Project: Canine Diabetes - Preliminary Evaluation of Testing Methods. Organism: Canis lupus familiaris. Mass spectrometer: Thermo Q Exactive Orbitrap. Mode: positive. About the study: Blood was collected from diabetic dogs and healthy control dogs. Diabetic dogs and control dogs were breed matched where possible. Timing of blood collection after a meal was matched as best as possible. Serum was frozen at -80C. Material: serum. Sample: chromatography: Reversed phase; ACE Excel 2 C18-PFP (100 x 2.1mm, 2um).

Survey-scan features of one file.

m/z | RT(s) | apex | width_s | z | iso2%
79.0178 | 465 | 4.6e5 | 4 | - | -
227.1384 | 466 | 5.0e5 | 2 | 1 | -
226.1045 | 466 | 2.9e5 | 2 | 1 | -
170.1285 | 466 | 2.7e5 | 2 | 1 | -
83.5169 | 467 | 1.9e5 | 3 | - | -
99.0138 | 467 | 2.9e5 | 16 | - | -
83.5168 | 468 | 1.8e5 | 1 | - | -
82.0221 | 468 | 5.0e5 | 3 | - | -
158.0961 | 469 | 6.3e5 | 3 | - | -
130.1588 | 469 | 1.4e6 | 3 | 1 | -
132.1017 | 469 | 5.8e5 | 2 | 1 | -
79.0178 | 469 | 4.3e5 | 1 | - | -
175.1074 | 469 | 7.5e5 | 2 | 1 | -
181.0968 | 469 | 3.2e5 | 2 | - | -
148.0571 | 469 | 2.0e5 | 2 | - | -
221.1693 | 469 | 1.8e5 | 8 | - | -
128.1068 | 469 | 3.3e5 | 2 | - | -
89.5067 | 470 | 1.2e6 | 8 | - | -
244.1538 | 470 | 3.5e5 | 2 | 1 | -
216.1014 | 471 | 5.1e5 | 2 | 1 | -
437.2348 | 471 | 3.6e5 | 2 | 1 | -
415.2528 | 471 | 2.5e5 | 2 | 1 | -
141.0438 | 471 | 2.5e5 | 2 | - | -
267.1196 | 472 | 2.9e5 | 2 | 1 | -
209.0780 | 472 | 3.1e5 | 2 | 1 | -
169.0856 | 472 | 2.8e5 | 2 | 1 | -
204.0651 | 472 | 6.0e5 | 2 | 1 | -
160.0966 | 472 | 3.3e5 | 2 | 1 | -
140.5517 | 472 | 2.3e5 | 2 | - | -
114.0913 | 473 | 3.1e5 | 3 | 1 | -
190.1434 | 473 | 2.7e5 | 2 | - | -
180.0698 | 473 | 1.2e6 | 2 | 2 | -
79.0178 | 473 | 4.6e5 | 6 | - | -
168.5618 | 473 | 2.0e5 | 2 | - | -
82.0221 | 474 | 5.0e5 | 5 | - | -
173.0298 | 474 | 4.7e5 | 195 | - | -
91.0242 | 474 | 2.9e5 | 141 | - | -
147.0306 | 474 | 1.9e5 | 223 | - | -
98.9842 | 474 | 2.4e5 | 142 | - | -
89.5067 | 476 | 1.2e6 | 2 | - | -
219.1123 | 476 | 8.7e5 | 2 | 1 | -
245.1853 | 476 | 4.4e5 | 2 | 1 | -
190.0947 | 476 | 2.3e5 | 2 | - | -
170.0596 | 476 | 2.0e5 | 2 | 2 | -
95.0438 | 476 | 1.9e5 | 8 | - | -
77.9985 | 476 | 1.7e5 | 2 | - | -
216.1378 | 476 | 8.7e5 | 2 | 1 | -
79.0178 | 477 | 3.7e5 | 1 | - | -
89.5067 | 477 | 1.1e6 | 2 | - | -
175.0784 | 478 | 3.4e5 | 2 | 1 | 4
192.1048 | 478 | 1.1e6 | 2 | 1 | 5
160.1328 | 478 | 2.0e5 | 2 | - | -
206.1171 | 478 | 2.9e5 | 2 | 1 | -
269.1253 | 478 | 1.3e6 | 2 | 1 | -
188.0702 | 478 | 1.9e5 | 2 | 1 | -
305.0946 | 479 | 1.0e6 | 2 | 1 | -
285.0992 | 479 | 1.8e5 | 2 | 1 | -
176.0373 | 479 | 3.1e5 | 2 | 1 | -
224.0405 | 479 | 2.6e5 | 2 | 1 | -
481.2612 | 479 | 2.0e5 | 2 | 1 | -
337.0885 | 479 | 1.9e5 | 3 | 1 | -
89.5067 | 479 | 1.1e6 | 2 | - | -
476.3059 | 479 | 7.9e5 | 2 | 1 | 5
245.0913 | 479 | 2.2e5 | 2 | 1 | -
79.0178 | 479 | 4.3e5 | 3 | - | -
377.1447 | 479 | 2.4e5 | 2 | 1 | -
90.5067 | 479 | 1.8e5 | 2 | - | -
79.0178 | 480 | 4.1e5 | 1 | - | -
136.1119 | 480 | 2.2e5 | 2 | 1 | -
102.0082 | 480 | 1.8e5 | 3 | - | -
83.5168 | 481 | 1.9e5 | 1 | - | -
82.0221 | 481 | 5.5e5 | 4 | - | -
279.1728 | 481 | 2.0e5 | 2 | 1 | -
92.5223 | 481 | 5.6e5 | 140 | - | -
155.1175 | 481 | 4.8e5 | 2 | 1 | -
267.1197 | 481 | 2.5e5 | 2 | 1 | -
102.0062 | 482 | 2.4e5 | 14 | - | -
229.0998 | 482 | 6.2e5 | 2 | 1 | 5
197.0781 | 482 | 2.1e5 | 3 | - | -
278.1378 | 482 | 1.9e5 | 2 | 1 | -
83.5169 | 482 | 2.1e5 | 6 | - | -
156.1016 | 483 | 1.2e6 | 2 | 1 | -
132.1017 | 483 | 6.6e5 | 2 | 1 | -
168.0728 | 483 | 4.9e5 | 2 | 2 | -
156.5649 | 483 | 2.2e5 | 2 | - | -
77.9985 | 483 | 1.9e5 | 10 | - | -
86.0963 | 483 | 1.8e5 | 2 | - | -
147.5596 | 483 | 1.4e6 | 2 | - | -
148.0614 | 483 | 1.9e5 | 2 | - | -
82.0220 | 483 | 5.0e5 | 1 | - | -
79.0178 | 483 | 4.0e5 | 2 | - | -
211.1435 | 483 | 3.5e5 | 2 | 1 | -
82.0221 | 484 | 5.6e5 | 3 | - | -
149.0231 | 484 | 2.9e5 | 10 | 1 | -
140.5518 | 485 | 3.6e5 | 2 | - | -
275.1381 | 485 | 3.4e5 | 2 | 1 | -
245.1853 | 485 | 2.3e5 | 2 | 1 | -
269.1355 | 485 | 2.0e5 | 3 | 1 | -
161.0650 | 486 | 1.8e5 | 2 | 2 | -
160.0965 | 486 | 7.3e5 | 2 | 1 | -
